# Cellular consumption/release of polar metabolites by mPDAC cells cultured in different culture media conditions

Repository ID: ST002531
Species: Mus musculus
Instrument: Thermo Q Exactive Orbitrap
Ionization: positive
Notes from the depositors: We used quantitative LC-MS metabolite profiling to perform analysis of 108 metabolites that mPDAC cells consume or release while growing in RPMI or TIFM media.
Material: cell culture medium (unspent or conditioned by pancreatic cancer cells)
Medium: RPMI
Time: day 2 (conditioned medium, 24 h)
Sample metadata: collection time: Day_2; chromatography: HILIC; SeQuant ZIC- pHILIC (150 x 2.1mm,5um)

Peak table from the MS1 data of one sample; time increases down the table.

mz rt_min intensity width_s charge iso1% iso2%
158.118 2.53 6.2e4 18 - - -
683.544 2.55 2.3e5 16 1 60 -
169.134 2.55 2.2e5 25 - - -
225.124 2.55 1.1e5 16 - - -
472.442 2.55 8.4e4 5 - - -
247.167 2.55 7.1e4 22 - - -
213.094 2.55 6.5e4 29 - - -
310.238 2.55 6.0e4 29 - - -
149.119 2.57 2.4e5 11 - - -
204.124 2.57 1.8e5 17 - - -
712.578 2.57 1.3e5 17 - - -
150.113 2.57 9.9e4 46 - - -
188.128 2.59 2.1e5 18 - - -
198.113 2.59 1.0e5 18 - - -
147.081 2.59 6.9e4 43 - - -
144.048 2.59 6.8e4 11 - - -
386.328 2.59 5.5e4 12 - - -
203.184 2.61 2.2e5 35 - - -
335.358 2.61 1.9e5 30 - - -
158.082 2.61 1.3e5 22 - - -
214.159 2.61 8.8e4 12 - - -
189.124 2.61 8.2e4 18 - - -
296.136 2.61 6.7e4 12 - - -
103.087 2.61 6.1e4 24 - - -
428.374 2.61 5.6e4 13 - - -
147.113 2.61 4.9e4 17 - - -
216.124 2.61 4.7e4 35 - - -
114.092 2.63 4.9e5 14 - - -
172.117 2.63 4.7e5 57 - - -
227.176 2.63 3.9e5 18 - - -
234.078 2.63 3.9e5 43 - - -
267.146 2.63 2.7e5 16 - - -
188.121 2.63 2.7e5 13 - - -
127.087 2.63 1.9e5 30 - - -
175.120 2.63 1.6e5 42 - - -
145.098 2.63 1.1e5 53 - - -
184.109 2.63 6.5e4 25 - - -
176.092 2.63 6.2e4 35 - - -
276.181 2.63 5.5e4 8 - - -
125.091 2.63 4.5e4 21 - - -
181.140 2.63 4.4e4 22 - - -
190.128 2.65 3.5e5 17 - - -
134.072 2.65 5.5e4 16 - - -
199.108 2.65 4.9e4 34 - - -
172.097 2.67 1.8e5 24 - - -
148.097 2.67 1.3e5 47 - - -
148.118 2.67 9.4e4 39 - - -
187.108 2.67 5.1e4 25 - - -
242.285 2.67 4.6e4 24 - - -
152.111 2.69 5.6e5 17 - - -
139.018 2.69 6.4e4 47 - - -
201.088 2.69 6.4e4 28 - - -
177.070 2.71 5.2e4 41 - - -
208.064 2.73 9.4e4 16 - - -
133.076 2.73 6.5e4 16 - - -
193.095 2.73 5.4e4 24 - - -
160.076 2.73 5.0e4 13 - - -
75.100 2.73 4.6e4 50 - - -
113.071 2.75 3.0e5 45 - - -
132.066 2.75 5.1e4 51 - - -
137.091 2.77 1.0e5 25 - - -
184.097 2.77 6.6e4 25 - - -
138.092 2.77 6.2e4 24 - - -
106.077 2.77 5.0e4 6 - - -
332.332 2.79 2.8e5 71 - - -
214.253 2.79 8.7e4 27 - - -
400.888 2.79 8.5e4 44 - - -
206.139 2.79 8.4e4 21 - - -
162.113 2.79 5.8e4 21 - - -
89.079 2.79 4.4e4 45 - - -
125.071 2.81 3.3e5 36 - - -
180.125 2.81 1.1e5 18 - - -
140.119 2.81 5.7e4 31 - - -
149.060 2.81 5.6e4 49 - - -
314.181 2.81 4.5e4 17 - - -
208.134 2.81 4.3e4 50 - - -
221.101 2.83 6.7e4 13 - - -
104.075 2.83 5.4e4 38 - - -
130.062 2.83 4.6e4 38 - - -
136.043 2.85 1.4e5 48 - - -
310.132 2.85 1.4e5 18 - - -
355.064 2.85 8.0e4 17 - - -
298.097 2.85 4.9e4 12 - - -
308.131 2.87 5.5e5 16 - - -
141.079 2.87 4.0e5 16 - - -
168.066 2.87 4.5e4 29 - - -
413.109 2.89 8.7e4 17 - - -
311.130 2.91 3.1e5 16 - - -
182.082 2.91 2.3e5 19 - - -
311.139 2.91 5.1e4 10 - - -
117.066 2.91 4.7e4 47 - - -
163.076 2.91 4.5e4 42 - - -
150.055 2.93 2.8e5 17 - - -
253.155 2.95 1.1e5 63 - - -
143.155 2.95 9.7e4 39 - - -
220.150 2.95 5.5e4 13 - - -
185.129 2.97 1.7e5 76 - - -
208.155 2.97 1.2e5 16 - - -
294.207 2.97 1.2e5 25 - - -
154.045 2.97 8.4e4 57 - - -
123.056 3.03 5.5e5 4 - - -
149.102 3.07 2.0e5 23 - - -
196.071 3.09 1.3e5 17 - - -
175.109 3.09 1.1e5 21 - - -
362.291 3.11 5.4e4 22 - - -
637.306 3.11 4.9e4 17 - - -
212.106 3.11 4.6e4 11 - - -
387.181 3.11 4.4e4 7 - - -
438.437 3.13 1.4e5 10 - - -
686.574 3.13 9.0e4 11 1 57 -
472.442 3.13 7.1e4 16 - - -
742.637 3.13 6.0e4 7 - - -
355.285 3.13 4.5e4 10 - - -
810.600 3.13 4.5e4 10 - - -
457.432 3.15 4.9e4 7 - - -
174.088 3.21 4.7e4 52 - - -
420.426 3.23 4.8e4 27 - - -
630.619 3.25 8.8e4 27 - - -
700.628 3.31 2.2e5 30 - - -
521.514 3.35 5.4e4 23 - - -
135.115 3.37 4.8e4 53 - - -
701.631 3.39 1.1e5 27 - - -
162.097 3.39 4.9e4 36 - - -
285.335 3.39 4.9e4 27 - - -
278.249 3.39 4.7e4 27 - - -
108.069 3.41 5.5e4 51 - - -
104.107 3.41 4.5e4 25 - - -
368.426 3.43 5.7e4 27 - - -
230.176 3.43 5.1e4 6 - - -
262.145 3.45 1.8e5 14 - - -
231.171 3.45 1.0e5 11 - - -
214.181 3.45 6.7e4 21 - - -
340.349 3.45 6.1e4 44 - - -
137.108 3.45 5.2e4 13 - - -
292.015 3.45 4.6e4 40 - - -
405.200 3.45 4.4e4 52 - - -
304.301 3.47 2.9e5 54 - - -
284.332 3.47 1.9e5 54 - - -
302.197 3.47 1.8e5 12 - - -
302.148 3.47 1.3e5 36 - - -
134.082 3.47 7.9e4 57 - - -
151.097 3.49 6.2e5 8 - - -
163.133 3.49 6.1e5 251 - - -
180.125 3.49 3.1e5 7 - - -
92.062 3.49 2.6e5 7 - - -
334.311 3.49 1.9e5 66 - - -
212.129 3.49 1.2e5 4 - - -
402.359 3.49 1.0e5 10 - - -
187.145 3.49 9.3e4 11 - - -
217.155 3.49 9.1e4 7 - - -
280.166 3.51 6.2e5 10 - - -
261.122 3.51 5.6e5 105 - - -
188.129 3.51 4.1e5 6 3 32 -
180.160 3.51 3.3e5 29 - - -
85.066 3.51 3.2e5 6 - - -
208.064 3.51 3.1e5 5 - - -
205.147 3.51 2.7e5 6 - - -
109.124 3.51 2.6e5 17 - - -
91.113 3.51 2.5e5 25 - - -
298.097 3.51 2.4e5 7 - - -
138.095 3.51 2.3e5 7 - - -
165.106 3.51 2.2e5 11 - - -
206.058 3.51 2.2e5 7 - - -
374.172 3.51 1.9e5 6 - - -
132.102 3.51 1.8e5 8 - - -
169.098 3.51 1.8e5 6 - - -
100.076 3.51 1.7e5 6 - - -
342.203 3.51 1.7e5 11 - - -
201.113 3.51 1.7e5 8 - - -
218.139 3.51 1.7e5 11 - - -
307.128 3.51 1.5e5 8 - - -
274.202 3.51 1.4e5 8 - - -
246.171 3.51 1.4e5 10 - - -
320.208 3.51 1.2e5 8 - - -
94.053 3.51 1.2e5 13 - - -
184.134 3.51 1.2e5 8 - - -
107.608 3.51 1.2e5 6 - - -
237.908 3.51 1.2e5 8 - - -
159.114 3.51 1.0e5 8 - - -
198.113 3.51 1.0e5 17 - - -
120.056 3.51 8.2e4 12 - - -
200.129 3.51 7.3e4 16 - - -
246.134 3.53 6.1e5 7 - - -
310.132 3.53 5.8e5 7 1 29 -
162.114 3.53 4.7e5 7 - - -
159.531 3.53 4.2e5 7 - - -
127.069 3.53 4.1e5 6 - - -
84.059 3.53 3.6e5 6 - - -
247.167 3.53 3.4e5 6 - - -
220.150 3.53 3.4e5 6 - - -
638.120 3.53 3.1e5 8 - - -
306.182 3.53 3.0e5 7 - - -
361.188 3.53 3.0e5 5 - - -
335.046 3.53 2.8e5 5 - - -
173.102 3.53 2.7e5 8 - - -
135.549 3.53 2.6e5 6 - - -
174.113 3.53 2.4e5 10 - - -
367.208 3.53 2.3e5 6 - - -
152.071 3.53 2.1e5 10 - - -
159.589 3.53 2.1e5 8 - - -
